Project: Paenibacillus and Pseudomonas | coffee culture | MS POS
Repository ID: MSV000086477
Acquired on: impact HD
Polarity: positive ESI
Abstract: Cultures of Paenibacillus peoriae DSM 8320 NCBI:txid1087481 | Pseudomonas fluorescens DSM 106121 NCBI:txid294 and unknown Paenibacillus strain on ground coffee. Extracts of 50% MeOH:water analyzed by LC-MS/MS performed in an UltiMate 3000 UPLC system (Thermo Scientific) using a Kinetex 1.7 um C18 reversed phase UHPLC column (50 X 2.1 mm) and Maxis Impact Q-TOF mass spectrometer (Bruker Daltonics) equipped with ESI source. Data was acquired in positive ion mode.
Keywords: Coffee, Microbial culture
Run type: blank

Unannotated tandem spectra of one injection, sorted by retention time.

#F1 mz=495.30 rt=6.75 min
ProductMz, RA
118.93, 3
175.00, 4
184.86, 17
185.86, 3
186.86, 3
195.06, 7
266.87, 3
296.89, 2
301.12, 3
302.84, 3
414.27, 2
493.31, 3
495.29, 100

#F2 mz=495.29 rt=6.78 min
ProductMz, RA
134.96, 6
162.96, 3
165.07, 3
184.86, 25
185.86, 4
195.06, 13
413.25, 6
414.28, 4
495.30, 100

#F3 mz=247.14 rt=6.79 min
ProductMz, RA
104.95, 5
107.02, 11
107.92, 7
124.05, 100
148.05, 9
160.98, 5
162.88, 5
162.96, 7
184.86, 18

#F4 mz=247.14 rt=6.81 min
ProductMz, RA
80.90, 6
80.98, 6
82.90, 5
83.01, 8
104.95, 9
107.92, 8
124.05, 100
125.05, 5
148.05, 32
165.08, 13
172.06, 6
184.86, 24

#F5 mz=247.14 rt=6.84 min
ProductMz, RA
80.90, 13
104.95, 13
107.02, 9
107.92, 9
124.05, 100
148.05, 25
149.05, 8
165.08, 10
166.09, 6
172.06, 7
184.86, 27
189.08, 9

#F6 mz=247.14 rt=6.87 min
ProductMz, RA
83.01, 7
104.95, 9
107.02, 7
107.92, 7
124.05, 100
125.05, 6
148.05, 18
162.87, 4
162.96, 9
165.08, 7
184.86, 13

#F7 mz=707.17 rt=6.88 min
ProductMz, RA
184.86, 30
196.96, 6
284.80, 7
346.78, 15
446.70, 6
495.26, 8
551.33, 15
552.33, 9
607.39, 21
609.40, 7
663.45, 19
664.46, 11
705.38, 8
707.17, 100

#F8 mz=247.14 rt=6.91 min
ProductMz, RA
80.90, 7
82.89, 6
104.95, 15
107.02, 11
107.92, 8
124.05, 100
125.05, 9
148.05, 31
162.87, 6
162.96, 5
165.08, 13
184.86, 28
189.08, 7

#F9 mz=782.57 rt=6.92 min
ProductMz, RA
86.05, 17
146.95, 100
184.04, 78
575.49, 21
577.52, 28
578.51, 17
597.49, 17
599.50, 68
600.50, 18
721.48, 19
723.50, 49
724.50, 36
780.55, 36
782.58, 94

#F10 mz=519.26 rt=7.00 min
ProductMz, RA
104.95, 3
107.92, 2
184.86, 15
185.86, 2
186.97, 2
195.06, 2
219.08, 2
251.12, 2
260.85, 2
516.45, 2
517.37, 3
517.43, 2
519.26, 100
519.38, 2

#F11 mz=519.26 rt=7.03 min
ProductMz, RA
104.95, 5
134.96, 2
182.86, 2
184.86, 18
186.96, 4
195.06, 2
196.06, 2
196.96, 2
266.87, 3
268.98, 2
517.42, 2
517.46, 2
519.26, 100
519.36, 2

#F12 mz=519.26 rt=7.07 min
ProductMz, RA
104.95, 3
118.93, 2
123.00, 2
134.96, 2
184.86, 19
186.96, 2
191.00, 2
193.06, 2
195.06, 2
266.87, 3
337.09, 2
517.37, 2
519.26, 100
519.33, 2

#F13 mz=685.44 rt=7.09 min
ProductMz, RA
104.95, 1
156.96, 1
184.86, 4
266.88, 1
284.80, 1
299.30, 1
366.81, 1
519.26, 3
520.26, 1
683.42, 1
683.46, 1
683.52, 1
685.44, 100
685.57, 1

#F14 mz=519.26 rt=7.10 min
ProductMz, RA
104.95, 6
132.95, 2
134.96, 4
160.98, 2
175.01, 2
184.86, 17
186.97, 3
266.87, 2
516.44, 2
517.33, 3
517.37, 5
517.46, 2
517.50, 3
519.26, 100

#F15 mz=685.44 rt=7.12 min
ProductMz, RA
134.96, 1
140.03, 1
184.86, 3
185.86, 1
209.05, 1
242.82, 1
266.87, 1
284.80, 1
346.78, 1
519.26, 4
520.26, 2
683.34, 1
685.44, 100
685.57, 1

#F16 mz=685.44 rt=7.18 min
ProductMz, RA
120.95, 1
134.97, 1
184.86, 2
346.78, 1
347.78, 1
519.26, 5
520.25, 1
521.27, 1
685.31, 1
685.44, 100
685.56, 1

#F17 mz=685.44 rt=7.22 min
ProductMz, RA
134.96, 1
175.00, 1
184.86, 1
519.26, 5
520.26, 1
683.45, 1
685.44, 100
685.58, 1

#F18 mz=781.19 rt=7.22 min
ProductMz, RA
146.95, 60
184.05, 14
184.86, 12
346.78, 14
575.50, 9
577.51, 10
597.49, 17
599.50, 16
600.50, 8
721.48, 16
723.50, 16
724.50, 17
725.51, 11
781.19, 100

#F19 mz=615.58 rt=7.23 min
ProductMz, RA
134.97, 7
175.00, 3
184.86, 16
186.97, 14
226.85, 4
228.96, 5
251.11, 4
268.98, 4
284.80, 8
346.78, 6
613.51, 5
613.57, 15
615.51, 5
615.58, 100

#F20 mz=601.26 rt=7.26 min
ProductMz, RA
104.95, 5
134.96, 6
184.86, 14
242.82, 6
284.79, 8
498.29, 4
518.98, 5
519.26, 100
520.26, 32
521.26, 7
598.49, 6
599.51, 11
601.47, 8
601.53, 46

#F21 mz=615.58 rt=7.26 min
ProductMz, RA
104.95, 4
118.93, 4
120.95, 4
134.97, 4
137.02, 4
184.86, 13
186.97, 13
228.96, 4
242.82, 4
284.80, 4
346.77, 7
613.52, 6
613.56, 12
615.58, 100

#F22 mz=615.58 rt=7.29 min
ProductMz, RA
104.95, 10
134.97, 5
160.98, 7
184.86, 18
186.97, 4
226.85, 4
268.97, 4
271.95, 4
282.87, 5
284.79, 7
612.36, 4
613.57, 14
615.49, 13
615.58, 100

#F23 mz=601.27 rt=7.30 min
ProductMz, RA
104.95, 8
107.92, 8
120.95, 9
128.92, 5
132.95, 7
134.96, 8
160.98, 6
184.86, 17
224.87, 5
519.26, 100
520.26, 39
521.26, 11
599.53, 6
601.53, 71

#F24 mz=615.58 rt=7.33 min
ProductMz, RA
104.95, 4
134.97, 4
160.99, 3
175.01, 3
184.86, 10
186.96, 6
244.82, 3
266.87, 4
284.79, 5
337.09, 3
613.34, 3
613.50, 4
613.56, 7
615.58, 100

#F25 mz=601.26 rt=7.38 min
ProductMz, RA
104.95, 6
107.92, 4
134.96, 9
156.96, 3
184.86, 23
186.96, 5
209.92, 3
231.03, 3
284.80, 6
519.26, 96
520.27, 29
579.92, 4
599.50, 6
601.53, 100

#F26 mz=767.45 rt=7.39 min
ProductMz, RA
104.95, 5
110.02, 6
120.95, 5
134.97, 9
160.99, 4
175.00, 5
184.86, 9
366.81, 5
446.71, 6
519.26, 20
520.25, 5
685.44, 100
686.45, 45
687.44, 8

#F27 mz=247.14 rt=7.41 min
ProductMz, RA
80.90, 12
104.95, 5
107.02, 6
124.05, 100
148.05, 16
162.96, 8
165.08, 6
166.97, 7
184.86, 8

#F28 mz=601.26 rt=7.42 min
ProductMz, RA
104.95, 3
134.96, 7
175.00, 4
176.03, 4
184.86, 12
186.96, 5
266.87, 8
346.77, 4
366.80, 4
519.26, 100
520.26, 35
521.26, 10
599.51, 9
601.53, 94

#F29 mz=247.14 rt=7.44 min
ProductMz, RA
80.90, 11
83.01, 6
104.95, 6
107.02, 12
107.92, 4
124.05, 100
148.05, 16
160.99, 5
165.08, 5
184.86, 21

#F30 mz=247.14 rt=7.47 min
ProductMz, RA
80.90, 9
83.01, 8
104.95, 12
107.02, 21
107.92, 4
124.05, 100
125.05, 8
148.05, 21
149.06, 5
162.97, 5
165.08, 15
184.86, 14
184.95, 5

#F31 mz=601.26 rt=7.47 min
ProductMz, RA
104.95, 4
134.97, 4
160.99, 5
176.98, 4
184.86, 13
186.97, 4
205.02, 3
337.09, 4
519.26, 64
520.26, 30
579.92, 3
599.49, 3
601.47, 7
601.53, 100

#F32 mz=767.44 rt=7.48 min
ProductMz, RA
100.07, 5
102.08, 4
110.02, 4
151.12, 3
160.98, 4
184.86, 11
296.88, 4
519.26, 11
520.26, 5
683.28, 4
685.44, 100
686.44, 52
687.44, 21
767.38, 4

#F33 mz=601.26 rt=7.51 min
ProductMz, RA
104.95, 7
134.96, 7
160.99, 8
175.00, 7
184.86, 12
284.79, 6
346.77, 5
519.26, 99
520.26, 28
521.26, 12
579.92, 5
599.50, 9
599.54, 9
601.53, 100

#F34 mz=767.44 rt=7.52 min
ProductMz, RA
100.07, 4
104.95, 5
110.02, 4
120.95, 4
134.96, 6
184.86, 10
186.96, 5
266.88, 4
519.25, 17
520.26, 7
685.44, 100
686.44, 55
687.43, 13
765.41, 4

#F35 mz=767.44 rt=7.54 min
ProductMz, RA
134.97, 4
156.96, 4
184.86, 7
239.07, 3
266.87, 3
346.78, 3
379.21, 3
519.26, 13
683.27, 4
685.44, 100
686.44, 51
687.44, 9
703.47, 3
765.42, 3

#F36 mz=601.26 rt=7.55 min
ProductMz, RA
104.95, 5
120.95, 4
134.97, 6
148.98, 4
160.99, 3
184.86, 11
186.96, 7
266.87, 4
519.26, 89
520.26, 27
579.94, 3
599.53, 6
601.46, 5
601.53, 100

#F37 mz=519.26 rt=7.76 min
ProductMz, RA
104.95, 4
120.95, 4
134.96, 2
156.95, 3
162.96, 3
176.98, 2
184.86, 4
186.97, 4
268.98, 2
437.19, 2
439.23, 2
517.36, 3
517.46, 2
519.26, 100

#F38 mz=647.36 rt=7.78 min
ProductMz, RA
104.95, 3
134.97, 3
184.86, 2
186.97, 3
337.09, 2
559.51, 2
608.42, 17
609.42, 6
610.42, 2
644.52, 3
644.62, 2
645.56, 3
647.36, 100
647.55, 3

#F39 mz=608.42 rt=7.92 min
ProductMz, RA
104.95, 6
107.93, 4
175.01, 7
184.86, 13
186.97, 7
235.96, 4
281.28, 7
282.26, 6
310.29, 4
565.57, 5
605.42, 6
605.47, 5
606.37, 4
608.42, 100

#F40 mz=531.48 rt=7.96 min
ProductMz, RA
104.95, 13
120.95, 8
134.96, 6
156.95, 5
160.98, 4
175.00, 6
184.86, 13
186.97, 13
191.04, 4
211.07, 5
249.12, 4
529.45, 4
531.38, 4
531.48, 100

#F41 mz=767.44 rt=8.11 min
ProductMz, RA
100.07, 4
104.95, 4
110.02, 6
160.99, 3
519.26, 6
520.27, 3
685.44, 100
686.44, 47
687.44, 13
765.43, 3

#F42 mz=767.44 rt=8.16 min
ProductMz, RA
100.07, 5
102.08, 3
104.95, 4
110.02, 4
519.25, 3
685.44, 100
686.44, 46
687.45, 11

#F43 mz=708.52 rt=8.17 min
ProductMz, RA
132.95, 5
439.20, 12
495.26, 85
496.27, 29
497.27, 7
551.33, 91
552.33, 34
553.33, 9
607.39, 100
608.40, 61
609.41, 11
663.46, 79
664.46, 46
665.46, 12

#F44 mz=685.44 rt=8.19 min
ProductMz, RA
685.44, 100

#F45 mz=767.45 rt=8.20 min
ProductMz, RA
100.07, 3
102.08, 4
110.02, 3
685.44, 100
686.44, 41
687.45, 11
688.45, 2

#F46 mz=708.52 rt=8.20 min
ProductMz, RA
175.00, 3
439.20, 8
495.26, 65
496.26, 21
497.28, 4
551.33, 100
552.33, 41
553.33, 8
607.39, 96
608.40, 40
609.40, 13
663.46, 82
664.46, 37
665.46, 8

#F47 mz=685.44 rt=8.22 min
ProductMz, RA
685.44, 100

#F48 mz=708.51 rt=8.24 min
ProductMz, RA
439.20, 9
495.26, 69
496.26, 20
497.28, 3
519.26, 2
551.33, 94
552.33, 33
553.34, 8
607.39, 100
608.40, 35
609.40, 10
663.46, 61
664.46, 35
665.46, 8

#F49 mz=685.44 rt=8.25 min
ProductMz, RA
685.44, 100

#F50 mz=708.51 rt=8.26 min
ProductMz, RA
439.20, 13
495.26, 69
496.26, 20
497.27, 3
551.32, 94
552.33, 35
553.33, 9
607.39, 100
608.39, 45
609.40, 6
663.46, 72
664.46, 33
665.46, 9
708.52, 4

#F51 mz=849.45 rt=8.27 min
ProductMz, RA
104.95, 4
186.97, 3
685.44, 100
686.44, 41
687.45, 10

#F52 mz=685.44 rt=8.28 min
ProductMz, RA
685.44, 100

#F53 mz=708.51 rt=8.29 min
ProductMz, RA
439.19, 15
440.20, 3
495.26, 64
496.27, 17
551.33, 100
552.33, 31
553.33, 6
607.39, 91
608.40, 38
609.40, 10
610.40, 2
663.46, 66
664.46, 31
665.46, 4

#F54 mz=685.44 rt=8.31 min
ProductMz, RA
685.44, 100

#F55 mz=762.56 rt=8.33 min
ProductMz, RA
96.00, 7
98.05, 19
100.07, 57
101.07, 5
102.08, 4
685.44, 100
686.44, 24

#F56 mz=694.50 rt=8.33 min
ProductMz, RA
439.20, 11
440.20, 4
495.26, 87
496.26, 21
497.27, 8
551.33, 95
552.33, 32
553.33, 7
607.39, 100
608.40, 36
609.39, 7
663.46, 70
664.46, 36
665.46, 11

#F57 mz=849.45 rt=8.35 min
ProductMz, RA
104.95, 4
186.97, 3
685.44, 100
686.44, 40
687.44, 11

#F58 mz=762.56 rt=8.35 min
ProductMz, RA
96.00, 6
98.05, 17
100.07, 61
101.07, 4
102.08, 7
685.44, 100
686.44, 22

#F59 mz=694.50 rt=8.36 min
ProductMz, RA
439.19, 13
440.20, 4
495.26, 69
496.27, 19
497.26, 5
551.32, 100
552.33, 32
553.33, 4
607.39, 93
608.39, 36
609.40, 8
663.45, 71
664.46, 30
665.45, 7

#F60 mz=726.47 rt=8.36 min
ProductMz, RA
685.44, 100
686.44, 48
687.44, 12

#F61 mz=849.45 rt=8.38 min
ProductMz, RA
104.95, 4
186.96, 4
685.43, 100
686.44, 43
687.44, 11

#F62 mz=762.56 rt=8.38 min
ProductMz, RA
96.00, 7
97.03, 2
98.05, 20
100.07, 61
101.07, 4
102.08, 5
685.43, 100
686.44, 22

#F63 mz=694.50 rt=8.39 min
ProductMz, RA
439.19, 12
440.20, 2
495.26, 86
496.26, 18
497.28, 6
551.32, 100
552.33, 40
553.33, 7
607.39, 89
608.39, 44
609.40, 8
663.45, 66
664.46, 36
665.47, 6

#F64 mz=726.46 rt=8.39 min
ProductMz, RA
685.43, 100
686.44, 47
687.44, 12

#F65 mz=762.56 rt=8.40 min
ProductMz, RA
96.00, 7
98.05, 19
100.07, 56
101.07, 3
102.08, 4
685.44, 100
686.44, 21

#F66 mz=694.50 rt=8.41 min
ProductMz, RA
439.19, 10
440.19, 2
495.26, 76
496.26, 30
497.26, 3
551.33, 97
552.33, 38
553.33, 9
607.39, 100
608.40, 32
609.39, 8
663.45, 57
664.46, 30
665.47, 5

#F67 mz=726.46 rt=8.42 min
ProductMz, RA
685.44, 100
686.44, 47
687.44, 12

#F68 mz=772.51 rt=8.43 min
ProductMz, RA
107.92, 2
108.04, 2
110.02, 100
111.02, 5
111.05, 6
114.09, 7
116.07, 2
663.45, 3
685.44, 68
686.44, 56
687.44, 75
688.45, 15
689.45, 3

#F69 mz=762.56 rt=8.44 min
ProductMz, RA
96.00, 8
97.03, 2
98.05, 22
99.05, 2
100.07, 67
101.07, 5
102.08, 6
685.44, 100
686.44, 23

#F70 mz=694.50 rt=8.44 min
ProductMz, RA
383.13, 3
439.19, 9
495.26, 74
496.27, 16
497.27, 4
551.33, 85
552.33, 34
553.33, 9
607.39, 100
608.39, 40
609.40, 11
663.46, 55
664.46, 40
665.47, 6

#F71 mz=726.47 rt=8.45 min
ProductMz, RA
685.44, 100
686.44, 47
687.45, 12

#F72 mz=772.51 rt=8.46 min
ProductMz, RA
108.04, 2
110.02, 100
111.02, 2
111.05, 7
114.09, 5
116.06, 3
607.40, 3
685.44, 54
686.44, 45
687.45, 68
688.45, 13

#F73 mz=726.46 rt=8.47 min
ProductMz, RA
685.44, 100
686.44, 47
687.44, 12

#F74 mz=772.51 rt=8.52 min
ProductMz, RA
110.02, 100
111.02, 5
111.05, 6
114.08, 10
685.44, 52
686.44, 47
687.45, 69
688.45, 14
689.46, 2
769.46, 3

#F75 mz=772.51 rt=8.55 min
ProductMz, RA
110.02, 100
111.02, 8
111.05, 13
112.07, 2
114.09, 6
116.07, 8
685.44, 51
686.44, 43
687.44, 84
688.45, 11
689.46, 2
769.44, 2

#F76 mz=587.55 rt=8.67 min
ProductMz, RA
148.89, 2
162.96, 2
195.07, 2
197.05, 2
281.16, 2
355.93, 2
519.25, 2
547.89, 1
561.91, 2
579.93, 2
585.38, 2
585.45, 2
585.53, 14
587.55, 100

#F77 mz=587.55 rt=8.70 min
ProductMz, RA
134.96, 1
137.02, 2
156.95, 2
162.96, 2
181.05, 2
197.05, 2
548.90, 2
579.93, 3
580.93, 1
584.51, 1
585.44, 3
585.53, 14
587.47, 3
587.55, 100

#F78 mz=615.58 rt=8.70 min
ProductMz, RA
104.95, 3
120.95, 5
132.95, 1
134.96, 3
160.98, 2
165.02, 1
176.03, 2
186.97, 2
267.10, 2
559.51, 5
560.51, 3
613.34, 2
613.58, 4
615.58, 100

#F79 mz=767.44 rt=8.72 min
ProductMz, RA
100.07, 6
102.08, 4
104.95, 3
110.02, 6
685.44, 100
686.44, 48
687.45, 15

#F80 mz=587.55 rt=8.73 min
ProductMz, RA
71.93, 1
134.97, 2
162.01, 1
175.00, 1
186.97, 1
271.10, 2
318.91, 2
331.91, 1
519.26, 2
529.88, 2
547.90, 2
579.93, 3
585.53, 12
587.55, 100

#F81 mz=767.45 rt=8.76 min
ProductMz, RA
100.07, 5
102.08, 3
104.95, 2
110.02, 11
685.44, 100
686.44, 45
687.45, 12
688.45, 3

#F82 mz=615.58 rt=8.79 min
ProductMz, RA
104.95, 1
120.95, 1
134.96, 1
160.99, 1
172.95, 1
175.00, 1
181.05, 1
268.98, 1
383.03, 1
559.51, 2
613.35, 1
613.56, 2
615.43, 1
615.58, 100

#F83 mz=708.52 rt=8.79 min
ProductMz, RA
104.95, 8
439.19, 9
495.26, 82
496.27, 23
551.33, 100
552.33, 35
553.33, 9
607.39, 94
608.40, 44
609.40, 15
663.45, 92
664.46, 46
665.47, 14
705.43, 8

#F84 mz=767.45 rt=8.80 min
ProductMz, RA
100.07, 11
101.07, 4
102.08, 8
104.95, 5
110.02, 9
295.14, 2
519.26, 2
685.44, 100
686.44, 55
687.44, 15
688.44, 3
767.70, 2
767.73, 3

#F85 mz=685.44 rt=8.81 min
ProductMz, RA
685.44, 100

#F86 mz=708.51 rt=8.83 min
ProductMz, RA
325.05, 5
439.19, 17
495.26, 58
496.26, 22
551.32, 100
552.33, 40
607.39, 84
608.40, 33
609.40, 20
663.45, 64
664.45, 30
665.45, 12
705.45, 11
705.57, 5

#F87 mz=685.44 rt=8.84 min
ProductMz, RA
685.44, 100

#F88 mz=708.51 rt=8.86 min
ProductMz, RA
175.00, 10
284.97, 6
439.20, 7
495.26, 64
496.26, 22
551.32, 100
552.33, 37
553.32, 8
607.39, 75
608.40, 43
609.40, 9
663.46, 67
664.46, 20
665.45, 7

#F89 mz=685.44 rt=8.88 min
ProductMz, RA
685.44, 100

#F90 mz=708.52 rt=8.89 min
ProductMz, RA
104.95, 9
120.95, 7
134.96, 10
439.20, 16
495.26, 74
496.27, 33
551.32, 94
552.34, 32
553.34, 7
607.39, 100
608.40, 35
663.46, 74
664.46, 33
665.46, 10

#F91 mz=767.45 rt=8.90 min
ProductMz, RA
100.07, 10
102.08, 5
104.95, 2
110.02, 9
134.97, 2
196.96, 2
685.44, 100
686.44, 44
687.45, 10
688.44, 2
765.42, 4
